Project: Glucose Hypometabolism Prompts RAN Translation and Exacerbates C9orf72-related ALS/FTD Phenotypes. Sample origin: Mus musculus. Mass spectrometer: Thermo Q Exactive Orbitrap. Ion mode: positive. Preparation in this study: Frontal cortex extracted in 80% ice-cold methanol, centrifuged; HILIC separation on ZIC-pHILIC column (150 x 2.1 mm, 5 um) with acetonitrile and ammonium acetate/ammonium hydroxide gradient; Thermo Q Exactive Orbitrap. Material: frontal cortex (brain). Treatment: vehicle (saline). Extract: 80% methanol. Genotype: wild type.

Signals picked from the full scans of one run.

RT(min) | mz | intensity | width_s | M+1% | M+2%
0.26 | 81.045 | 1.5e6 | 8 | - | -
0.28 | 83.060 | 3.1e6 | 10 | - | -
0.78 | 81.045 | 1.4e6 | 5 | - | -
0.81 | 83.060 | 2.9e6 | 36 | - | -
1.01 | 81.045 | 1.4e6 | 11 | - | -
1.17 | 123.055 | 8.2e5 | 40 | - | -
1.31 | 81.045 | 1.5e6 | 8 | - | -
1.63 | 123.055 | 8.3e5 | 39 | - | -
1.81 | 81.045 | 1.5e6 | 11 | - | -
1.97 | 393.284 | 4.7e6 | 14 | 23 | 3
1.97 | 508.323 | 3.2e6 | 14 | 76 | -
1.97 | 552.349 | 2.1e6 | 14 | 87 | -
1.97 | 567.025 | 1.7e6 | 13 | 88 | -
1.97 | 797.494 | 1.2e6 | 16 | 81 | -
1.97 | 376.257 | 7.8e5 | 16 | 25 | -
1.97 | 611.051 | 7.4e5 | 12 | 93 | -
1.97 | 841.520 | 6.6e5 | 14 | 43 | 7
1.99 | 493.648 | 3.2e6 | 13 | 71 | -
1.99 | 478.973 | 3.1e6 | 13 | 71 | -
1.99 | 522.999 | 2.8e6 | 13 | 82 | -
1.99 | 731.455 | 2.6e6 | 14 | 69 | -
1.99 | 537.674 | 2.5e6 | 13 | 78 | -
1.99 | 464.297 | 2.3e6 | 14 | 73 | -
1.99 | 775.481 | 1.8e6 | 16 | 76 | -
1.99 | 449.622 | 1.3e6 | 14 | 67 | -
1.99 | 581.700 | 1.3e6 | 13 | 92 | -
1.99 | 596.375 | 9.5e5 | 13 | 85 | -
1.99 | 819.507 | 9.5e5 | 14 | 77 | -
2.01 | 83.060 | 5.9e6 | 46 | - | -
2.01 | 643.403 | 3.6e6 | 17 | 64 | -
2.01 | 665.416 | 3.5e6 | 16 | 65 | -
2.01 | 687.429 | 3.5e6 | 14 | 69 | -
2.01 | 709.442 | 3.0e6 | 16 | 70 | -
2.01 | 753.468 | 2.3e6 | 14 | 72 | -
2.01 | 555.351 | 1.5e6 | 16 | 57 | -
2.03 | 621.390 | 3.4e6 | 16 | 61 | -
2.03 | 842.022 | 5.4e5 | 14 | 18 | -
2.05 | 599.377 | 2.6e6 | 17 | 59 | -
2.05 | 577.364 | 2.0e6 | 17 | 59 | -
2.05 | 219.173 | 1.2e6 | 18 | 20 | -
2.05 | 533.338 | 9.4e5 | 18 | 50 | -
2.05 | 511.325 | 6.2e5 | 17 | 54 | -
2.05 | 308.242 | 6.0e5 | 14 | 15 | -
2.07 | 163.132 | 2.9e6 | 13 | - | -
2.07 | 236.200 | 9.5e5 | 18 | 19 | -
2.07 | 205.143 | 8.5e5 | 12 | 11 | -
2.07 | 222.169 | 5.2e5 | 12 | 11 | -
2.10 | 384.294 | 1.4e6 | 16 | 19 | 4
2.10 | 306.262 | 8.0e5 | 14 | 20 | -
2.12 | 233.174 | 5.9e5 | 13 | 15 | -
2.14 | 288.288 | 1.9e7 | 19 | 19 | 2
2.14 | 249.132 | 7.3e5 | 10 | 11 | -
2.16 | 309.226 | 3.0e6 | 12 | 17 | 2
2.16 | 326.252 | 2.9e6 | 12 | 16 | 2
2.16 | 212.142 | 9.1e5 | 16 | 16 | -
2.16 | 266.158 | 6.9e5 | 10 | 11 | -
2.18 | 239.088 | 2.6e6 | 9 | 10 | -
2.18 | 331.207 | 7.9e5 | 13 | 15 | -
2.20 | 217.106 | 1.5e6 | 13 | 9 | -
2.20 | 234.133 | 9.6e5 | 14 | 11 | -
2.23 | 251.184 | 1.2e7 | 12 | 12 | 1
2.23 | 83.060 | 5.2e6 | 16 | - | -
2.23 | 268.211 | 1.1e6 | 10 | 14 | -
2.25 | 163.132 | 3.5e6 | 53 | - | -
2.25 | 273.166 | 1.7e6 | 10 | 12 | -
2.27 | 325.220 | 9.0e5 | 12 | 17 | -
2.27 | 342.247 | 6.1e5 | 12 | 19 | -
2.36 | 432.278 | 7.3e5 | 13 | 22 | -
2.38 | 81.044 | 1.6e6 | 85 | - | -
2.40 | 193.143 | 2.1e6 | 11 | 9 | 3
2.40 | 388.252 | 1.1e6 | 11 | 17 | 3
2.40 | 210.169 | 8.8e5 | 11 | 9 | 16
2.40 | 215.125 | 6.7e5 | 8 | 10 | -
2.40 | 122.096 | 5.4e5 | 13 | 9 | -
2.44 | 344.226 | 1.4e6 | 11 | 14 | -
2.53 | 300.200 | 1.5e6 | 9 | 12 | -
2.62 | 256.174 | 2.7e6 | 8 | 11 | 1
2.62 | 239.148 | 2.7e6 | 8 | 11 | 2
2.67 | 192.159 | 9.8e5 | 13 | 9 | -
2.76 | 195.122 | 8.9e6 | 8 | 9 | 1
2.76 | 212.148 | 2.1e6 | 8 | 9 | -
2.76 | 217.104 | 1.4e6 | 7 | 8 | -
2.78 | 124.075 | 2.0e6 | 11 | 8 | -
2.78 | 292.262 | 8.5e5 | 27 | 19 | 3
2.80 | 83.060 | 4.2e6 | 12 | - | -
2.82 | 125.107 | 5.9e5 | 13 | 8 | -
2.85 | 138.091 | 3.5e6 | 11 | 9 | -
2.85 | 198.052 | 2.1e6 | 7 | 5 | -
2.85 | 239.078 | 1.7e6 | 7 | 7 | -
2.85 | 222.052 | 1.2e6 | 7 | 6 | -
2.85 | 181.025 | 9.6e5 | 7 | 5 | -
2.89 | 244.190 | 6.9e5 | 7 | 12 | -
2.91 | 244.262 | 1.4e6 | 21 | 15 | -
2.93 | 151.096 | 3.9e6 | 7 | 7 | -
2.93 | 168.122 | 1.7e6 | 8 | 7 | -
2.93 | 173.078 | 8.4e5 | 9 | - | -
2.93 | 323.223 | 6.0e5 | 8 | 10 | -
2.96 | 247.165 | 2.6e6 | 11 | 12 | -
2.96 | 264.231 | 2.6e6 | 21 | 18 | 2
3.20 | 250.215 | 8.9e5 | 43 | 20 | -
3.20 | 206.189 | 6.5e5 | 35 | 15 | -
3.20 | 155.117 | 6.5e5 | 31 | 8 | -
3.44 | 130.159 | 1.3e6 | 93 | - | -
3.44 | 219.173 | 6.8e5 | 46 | 16 | -
3.52 | 97.076 | 6.4e5 | 21 | 6 | -
3.54 | 81.044 | 1.6e6 | 20 | - | -
3.54 | 95.060 | 6.8e5 | 99 | - | -
3.56 | 83.060 | 4.2e6 | 66 | - | -
3.56 | 163.132 | 2.9e6 | 35 | - | -
3.56 | 153.065 | 1.2e6 | 7 | - | -
3.58 | 123.055 | 5.2e7 | 23 | 7 | -
3.58 | 164.081 | 7.6e5 | 16 | 10 | -
3.67 | 296.098 | 5.7e5 | 33 | 13 | -
3.69 | 153.065 | 1.9e6 | 14 | 7 | -
3.75 | 96.044 | 1.7e6 | 15 | 6 | -
3.93 | 148.096 | 5.2e6 | 15 | 7 | 1
3.93 | 130.086 | 2.3e6 | 15 | 7 | -
3.95 | 83.060 | 3.4e6 | 7 | - | -
3.95 | 126.127 | 6.7e5 | 26 | 9 | -
4.00 | 222.184 | 1.9e6 | 36 | 15 | -
4.02 | 250.092 | 7.5e5 | 19 | 12 | -
4.04 | 81.045 | 1.6e6 | 9 | - | -
4.20 | 83.060 | 3.4e6 | 5 | - | -
4.22 | 95.060 | 7.1e5 | 87 | - | -
4.29 | 208.169 | 2.7e6 | 28 | 14 | 1
4.38 | 246.169 | 1.3e6 | 31 | 13 | -
4.40 | 123.055 | 2.4e6 | 42 | - | -
4.56 | 168.065 | 2.8e6 | 13 | 9 | 1
4.58 | 150.054 | 9.1e5 | 13 | 8 | -
4.65 | 130.159 | 1.6e7 | 23 | 0 | -
4.65 | 247.165 | 1.5e6 | 156 | 13 | -
4.65 | 131.162 | 1.4e6 | 20 | 4 | -
4.72 | 118.122 | 1.2e6 | 15 | 7 | -
4.76 | 81.044 | 1.6e6 | 38 | - | -
4.76 | 132.101 | 5.4e5 | 226 | - | -
4.78 | 83.060 | 4.2e6 | 31 | - | -
4.78 | 238.179 | 8.1e5 | 37 | 15 | -
4.83 | 257.098 | 9.4e6 | 13 | 11 | 1
4.83 | 252.143 | 6.6e6 | 13 | 11 | 1
4.83 | 235.117 | 5.3e6 | 13 | 11 | 1
4.83 | 273.072 | 5.6e5 | 13 | 11 | 6
4.85 | 217.106 | 4.4e6 | 13 | 10 | 1
4.85 | 83.060 | 4.0e6 | 5 | - | -
4.85 | 173.080 | 1.5e6 | 13 | 9 | -
5.02 | 232.153 | 8.6e6 | 16 | 12 | 1
5.09 | 81.044 | 1.4e6 | 12 | - | -
5.13 | 150.112 | 3.1e6 | 7 | 6 | -
5.15 | 294.099 | 5.5e5 | 25 | 12 | -
5.17 | 114.066 | 2.0e6 | 13 | - | -
5.17 | 123.055 | 1.9e6 | 39 | - | -
5.17 | 312.109 | 5.4e5 | 23 | - | -
5.19 | 479.190 | 2.6e6 | 25 | 20 | 3
5.19 | 543.184 | 7.9e5 | 19 | - | -
5.19 | 102.127 | 6.8e5 | 11 | - | -
5.21 | 309.129 | 6.5e5 | 19 | 14 | -
5.24 | 268.103 | 3.5e8 | 20 | 11 | 1
5.24 | 269.100 | 3.7e6 | 20 | - | -
5.24 | 290.084 | 5.2e5 | 13 | - | -
5.26 | 83.060 | 5.6e6 | 23 | - | -
5.26 | 181.141 | 9.0e5 | 40 | - | -
5.26 | 95.060 | 5.8e5 | 28 | - | -
5.28 | 268.115 | 1.8e6 | 21 | 13 | -
5.28 | 81.044 | 1.6e6 | 12 | - | -
5.28 | 268.122 | 7.4e5 | 21 | - | -
5.30 | 224.163 | 6.3e5 | 35 | 16 | -
5.36 | 180.137 | 7.8e6 | 40 | - | -
5.38 | 236.163 | 3.3e6 | 27 | 16 | -
5.38 | 172.132 | 1.6e6 | 17 | 10 | -
5.38 | 113.070 | 6.1e5 | 6 | - | -
5.42 | 114.091 | 1.3e6 | 12 | - | -
5.44 | 137.058 | 8.1e5 | 11 | 8 | -
5.46 | 136.061 | 4.6e7 | 16 | 0 | -
5.46 | 137.064 | 2.6e6 | 16 | 2 | -
5.46 | 177.088 | 5.5e5 | 28 | 10 | -
5.51 | 113.070 | 1.1e6 | 10 | - | -
5.55 | 83.060 | 4.7e6 | 16 | - | -
5.55 | 81.044 | 1.6e6 | 14 | - | -
5.55 | 95.060 | 6.3e5 | 10 | - | -
5.59 | 83.060 | 3.9e6 | 9 | - | -
5.59 | 114.091 | 1.1e6 | 23 | - | -
5.61 | 124.086 | 5.9e5 | 8 | - | -
5.63 | 115.069 | 3.5e6 | 5 | - | -
5.63 | 114.061 | 6.3e5 | 9 | - | -
5.68 | 270.169 | 6.9e5 | 15 | 16 | -
5.70 | 114.066 | 1.0e8 | 14 | 0 | -
5.70 | 227.124 | 2.8e7 | 14 | 8 | -
5.70 | 115.069 | 4.8e6 | 6 | 2 | -
5.70 | 172.118 | 1.7e6 | 21 | 7 | -
5.70 | 115.063 | 1.3e6 | 10 | 4 | -
5.70 | 228.121 | 5.9e5 | 14 | 3 | -
5.72 | 136.048 | 2.0e6 | 14 | 5 | -
5.72 | 249.106 | 5.3e5 | 9 | 11 | -
5.74 | 114.070 | 6.4e5 | 17 | 10 | 52
5.78 | 146.117 | 7.4e6 | 15 | 7 | -
5.78 | 130.086 | 1.3e6 | 15 | 8 | -
5.78 | 178.122 | 5.3e5 | 27 | 12 | -
5.80 | 123.055 | 1.6e6 | 56 | - | -
5.83 | 124.086 | 5.8e5 | 34 | - | -
5.85 | 218.138 | 1.8e7 | 13 | 11 | 1
5.85 | 138.054 | 5.8e5 | 5 | - | -
